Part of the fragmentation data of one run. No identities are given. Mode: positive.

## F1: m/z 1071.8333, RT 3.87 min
LARGE [> 15 %]: 860.4788, 233.1547, 860.8126, 860.1446, 798.4562, 861.1471, 797.9536, 708.0692, 707.7349, 203.0891

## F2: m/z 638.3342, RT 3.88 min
LARGE [> 15 %]: 284.1307, 397.2173, 201.1279, 227.1084, 312.1624, 155.0851, 374.1811, 369.2227, 496.2878, 528.2881

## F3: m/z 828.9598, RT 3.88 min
LARGE [> 15 %]: 358.2057, 136.0790, 227.1078, 521.2718, 311.1470, 283.1508, 359.2074
SMALL [≤ 15 %]: 828.9574, 292.1373, 772.4187

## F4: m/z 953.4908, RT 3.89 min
LARGE [> 15 %]: 923.4385, 312.1638, 825.4576, 953.4908, 284.1319, 924.4416, 428.1547, 397.2188, 330.1754, 201.1289

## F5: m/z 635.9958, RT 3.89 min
LARGE [> 15 %]: 284.1312, 397.2182, 201.1283, 279.1402, 312.1635, 528.2908, 155.0851, 369.2225, 330.1761, 496.2910

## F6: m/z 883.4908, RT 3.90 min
LARGE [> 15 %]: 244.1356, 300.1994, 201.1283, 883.4911, 173.1331, 245.1370
SMALL [≤ 15 %]: 652.3609, 463.2674, 301.2017, 415.2449

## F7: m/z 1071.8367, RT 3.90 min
LARGE [> 15 %]: 233.1560, 860.4813, 860.8157, 860.1498, 798.4582, 861.1492, 173.0966, 203.0892, 797.9594, 708.0698

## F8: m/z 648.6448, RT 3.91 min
LARGE [> 15 %]: 183.1539, 415.2453, 211.1500, 318.1911, 205.1047, 157.1009, 616.3181, 615.9824, 233.1021, 416.2506

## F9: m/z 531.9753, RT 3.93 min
LARGE [> 15 %]: 120.0835, 219.1546, 227.1081, 217.1392, 129.1050, 247.1515, 199.1125, 169.1019, 326.1786, 186.1288

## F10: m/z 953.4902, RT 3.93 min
LARGE [> 15 %]: 923.4396, 312.1635, 330.1736, 825.4593, 284.1317, 924.4426, 201.1285, 953.4891, 884.4763, 527.2267

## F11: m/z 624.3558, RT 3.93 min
LARGE [> 15 %]: 622.0460
SMALL [≤ 15 %]: 540.0212, 478.0020, 558.0319

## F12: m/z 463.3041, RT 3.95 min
LARGE [> 15 %]: 120.0837, 191.1227, 219.1178, 86.0987
SMALL [≤ 15 %]: 245.1922, 192.1254, 121.0871, 233.1706, 132.1050, 220.1216

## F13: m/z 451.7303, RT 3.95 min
LARGE [> 15 %]: 136.0782, 120.0838, 207.1183, 235.1137
SMALL [≤ 15 %]: 283.1508, 86.0982, 199.1123, 70.0680, 132.1035, 227.1093

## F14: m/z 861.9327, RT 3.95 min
LARGE [> 15 %]: 350.1805, 327.1422, 299.1465, 136.0786, 185.0964, 351.1836, 253.1244
SMALL [≤ 15 %]: 157.1015, 426.2145, 328.1445

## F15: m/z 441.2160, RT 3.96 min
LARGE [> 15 %]: 177.0590, 145.0321
SMALL [≤ 15 %]: 178.0624, 265.1611, 117.0356, 149.0627, 146.0346

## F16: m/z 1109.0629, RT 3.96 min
LARGE [> 15 %]: 415.2455, 1109.0624, 212.1084, 950.9839, 951.4850, 211.1496, 416.2473, 951.9880, 183.1536
SMALL [≤ 15 %]: 422.2510

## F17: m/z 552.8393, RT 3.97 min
LARGE [> 15 %]: 136.0790, 175.1236, 86.0996
SMALL [≤ 15 %]: 334.1863, 258.1140, 529.3611, 371.2018, 137.0818, 193.1022, 249.1658

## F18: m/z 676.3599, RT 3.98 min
LARGE [> 15 %]: 263.1456, 226.1608, 376.1778, 120.0834, 264.1500, 217.1382
SMALL [≤ 15 %]: 166.0890, 536.2501, 389.2286, 245.1352

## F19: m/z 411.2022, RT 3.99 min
LARGE [> 15 %]: 177.0591, 147.0474, 145.0321, 178.0637
SMALL [≤ 15 %]: 117.0370, 235.1486, 148.0504, 119.0524, 146.0367, 265.1636

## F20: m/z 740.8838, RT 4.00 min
LARGE [> 15 %]: 263.1461, 226.1610, 217.1394, 233.1017, 264.1491, 185.0963
SMALL [≤ 15 %]: 245.1350, 714.4028, 261.0974, 389.2293

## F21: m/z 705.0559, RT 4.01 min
LARGE [> 15 %]: 120.0838, 219.1544, 217.1391, 247.1500, 227.1078, 245.1348, 327.1801, 199.1138, 326.1804, 297.1675

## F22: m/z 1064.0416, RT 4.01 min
LARGE [> 15 %]: 415.2446, 950.9864, 212.1076, 951.4863, 1064.0377, 211.1488, 951.9891, 416.2476, 908.4626, 857.4894

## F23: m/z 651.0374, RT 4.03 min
LARGE [> 15 %]: 120.0840, 219.1550, 247.1506, 227.1087, 217.1396, 326.1806, 169.1020, 245.1350, 199.1136, 220.1582

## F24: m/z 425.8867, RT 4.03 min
LARGE [> 15 %]: 120.0838, 399.6901, 326.1528, 400.1896
SMALL [≤ 15 %]: 204.1403, 358.1705, 413.6861, 84.0844, 121.0868, 130.0910

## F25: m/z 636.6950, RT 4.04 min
LARGE [> 15 %]: 436.2430, 266.1318, 408.2469, 323.1551, 437.2469, 355.1727, 110.0734, 395.7060
SMALL [≤ 15 %]: 226.1256, 399.6868

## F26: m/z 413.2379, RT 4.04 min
LARGE [> 15 %]: 120.0838, 219.1558, 247.1492, 227.1094, 204.1407, 217.1380
SMALL [≤ 15 %]: 351.2130, 199.1134, 147.1183, 129.1062

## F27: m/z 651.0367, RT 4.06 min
LARGE [> 15 %]: 120.0837, 219.1548, 247.1505, 227.1084, 217.1391, 169.1016, 326.1798, 245.1345, 199.1132, 141.1058

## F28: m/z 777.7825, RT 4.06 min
LARGE [> 15 %]: 242.1565, 405.2242, 136.0789, 131.1209, 277.1622, 249.1658, 86.0990, 464.7663, 292.1368, 530.3549

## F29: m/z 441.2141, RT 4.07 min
LARGE [> 15 %]: 177.0589, 145.0309
SMALL [≤ 15 %]: 178.0632, 265.1613, 146.0344, 149.0619, 117.0376, 120.0810

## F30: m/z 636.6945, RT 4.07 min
LARGE [> 15 %]: 436.2425, 284.1324, 266.1311, 226.1244, 408.2438, 355.1694, 437.2459, 155.0876, 86.0993, 110.0743

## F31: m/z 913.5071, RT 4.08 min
LARGE [> 15 %]: 843.4700, 284.1316, 397.2194, 844.4730, 913.5068, 219.1399, 625.3364, 496.2902, 884.4713, 690.3813

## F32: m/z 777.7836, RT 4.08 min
LARGE [> 15 %]: 242.1563, 405.2236, 136.0786, 131.1212, 249.1661, 277.1623, 86.0989, 183.1548, 530.3544, 292.1367

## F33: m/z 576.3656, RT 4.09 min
LARGE [> 15 %]: 120.0837, 267.1556, 227.1083, 295.1519, 217.1395, 404.7389, 129.1053, 199.1125, 245.1342
SMALL [≤ 15 %]: 234.1508

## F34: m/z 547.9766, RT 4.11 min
LARGE [> 15 %]: 120.0837, 267.1564, 217.1392, 295.1521, 227.1087, 129.1057
SMALL [≤ 15 %]: 245.1349, 186.1289, 199.1132, 326.1804

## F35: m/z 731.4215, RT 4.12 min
LARGE [> 15 %]: 187.1489, 215.1441, 116.0735
SMALL [≤ 15 %]: 211.1502, 188.1517, 110.0738, 326.2164, 183.1535, 431.2252, 316.1959

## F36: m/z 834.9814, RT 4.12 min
LARGE [> 15 %]: 292.1366, 136.0792, 229.1610, 421.1834, 834.9828, 181.1011, 120.0838, 169.1374, 624.8926, 197.1336

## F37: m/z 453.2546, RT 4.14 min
LARGE [> 15 %]: 120.0835, 217.1389, 227.1086, 245.1343, 166.0904, 199.1123, 326.1807, 143.1209
SMALL [≤ 15 %]: 72.0830, 218.1419

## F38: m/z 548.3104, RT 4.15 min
LARGE [> 15 %]: 120.0839, 267.1567, 227.1071, 295.1534, 217.1390, 129.1052
SMALL [≤ 15 %]: 186.1275, 326.1791, 245.1346, 199.1138

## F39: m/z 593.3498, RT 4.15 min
LARGE [> 15 %]: 343.1745, 344.1801, 591.3334
SMALL [≤ 15 %]: 593.3479, 345.1849, 468.2610, 467.2532, 466.2462, 469.2675, 470.2752

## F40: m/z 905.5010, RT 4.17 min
LARGE [> 15 %]: 491.2638, 735.3904, 326.1795, 227.1083, 905.5004, 492.2664, 736.3954, 245.1352, 268.1727
SMALL [≤ 15 %]: 570.3080

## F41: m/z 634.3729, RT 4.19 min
LARGE [> 15 %]: 136.0789, 249.1660, 334.1849, 277.1624
SMALL [≤ 15 %]: 175.1234, 137.0823, 529.3592, 250.1694, 86.0990, 193.1017

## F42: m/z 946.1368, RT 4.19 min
LARGE [> 15 %]: 415.2449, 188.0755, 205.1021, 183.1536, 211.1497, 934.4400, 212.1083, 534.2328, 217.0875, 416.2490

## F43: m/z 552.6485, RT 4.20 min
LARGE [> 15 %]: 120.0837, 267.1562, 295.1517, 217.1385, 227.1078, 129.1060
SMALL [≤ 15 %]: 199.1119, 186.1277, 169.1002, 245.1329

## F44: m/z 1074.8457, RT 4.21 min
LARGE [> 15 %]: 233.1555, 860.4795, 860.1467, 860.8130, 798.4557, 861.1484, 203.0907, 797.9558, 708.0680, 698.3769

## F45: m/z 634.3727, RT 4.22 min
LARGE [> 15 %]: 136.0789, 249.1658, 334.1844
SMALL [≤ 15 %]: 277.1619, 175.1234, 137.0817, 250.1693, 86.0991, 529.3593, 193.1021

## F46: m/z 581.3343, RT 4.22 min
LARGE [> 15 %]: 120.0835, 267.1561, 295.1520, 217.1390, 129.1060, 227.1091, 245.1345
SMALL [≤ 15 %]: 326.1805, 169.1014, 199.1113

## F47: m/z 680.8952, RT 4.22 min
LARGE [> 15 %]: 229.1606, 217.0875
SMALL [≤ 15 %]: 230.1642, 110.0738, 189.0909, 251.1568, 183.1539, 171.0799, 672.3384, 316.1590

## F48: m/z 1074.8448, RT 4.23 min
LARGE [> 15 %]: 233.1553, 860.4827, 860.8159, 860.1450, 797.9579, 798.4562, 203.0906, 707.7355, 861.1494, 199.1135

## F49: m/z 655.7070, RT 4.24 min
LARGE [> 15 %]: 120.0838, 219.1550, 227.1077, 247.1506, 217.1391, 245.1331, 326.1794, 199.1115, 169.1014, 141.1053

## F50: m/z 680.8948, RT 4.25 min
LARGE [> 15 %]: 229.1601
SMALL [≤ 15 %]: 230.1643, 217.0879, 110.0738, 189.0915, 183.1534, 251.1552, 672.3410, 171.0824, 211.1508

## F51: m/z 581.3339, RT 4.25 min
LARGE [> 15 %]: 120.0838, 267.1564, 217.1391, 227.1080, 295.1517, 129.1053
SMALL [≤ 15 %]: 199.1141, 326.1801, 169.1007, 245.1360

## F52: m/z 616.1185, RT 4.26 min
LARGE [> 15 %]: 120.0834, 219.1536, 540.0171, 549.9900, 227.1088, 326.1809, 245.1350, 247.1504, 583.3427, 549.6564

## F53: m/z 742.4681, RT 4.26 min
LARGE [> 15 %]: 441.3190, 211.1492, 183.1538, 742.4686, 324.2365, 155.0847, 512.3008, 399.2139, 625.3858, 442.3211

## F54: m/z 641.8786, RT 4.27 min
LARGE [> 15 %]: 159.0956, 384.1983, 497.2843, 297.1627, 610.3727, 130.0684, 315.1526, 101.0729, 298.1261, 204.1177

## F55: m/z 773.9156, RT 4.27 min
LARGE [> 15 %]: 473.2881, 295.1522, 267.1555, 345.1696, 120.0835, 227.1084, 351.2124, 676.3859, 326.1795, 394.2221

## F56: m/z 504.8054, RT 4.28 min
LARGE [> 15 %]: 136.0790, 339.2116, 183.1529, 211.1493, 249.1655
SMALL [≤ 15 %]: 502.2790, 137.0815, 86.0992, 277.1608, 292.1390

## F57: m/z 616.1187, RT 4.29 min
LARGE [> 15 %]: 86.0988, 120.0845, 540.0239, 219.1559, 549.6620, 549.9930, 228.1430, 226.1244, 558.0303, 355.1705

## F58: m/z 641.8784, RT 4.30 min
LARGE [> 15 %]: 159.0955, 384.1964, 497.2841, 130.0678, 297.1630, 610.3659, 273.1619, 256.1362, 298.1259, 101.0727

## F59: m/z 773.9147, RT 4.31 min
LARGE [> 15 %]: 344.1899, 227.1104, 473.2895, 583.3363, 295.1498, 267.1548, 296.2056, 120.0829, 624.3903, 245.1348

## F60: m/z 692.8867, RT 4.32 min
LARGE [> 15 %]: 267.1559, 295.1516, 120.0836, 676.3844, 394.2230, 227.1082, 326.1796, 296.1547, 268.1595, 351.2116

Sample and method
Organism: Mus musculus
MS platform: impact
Method: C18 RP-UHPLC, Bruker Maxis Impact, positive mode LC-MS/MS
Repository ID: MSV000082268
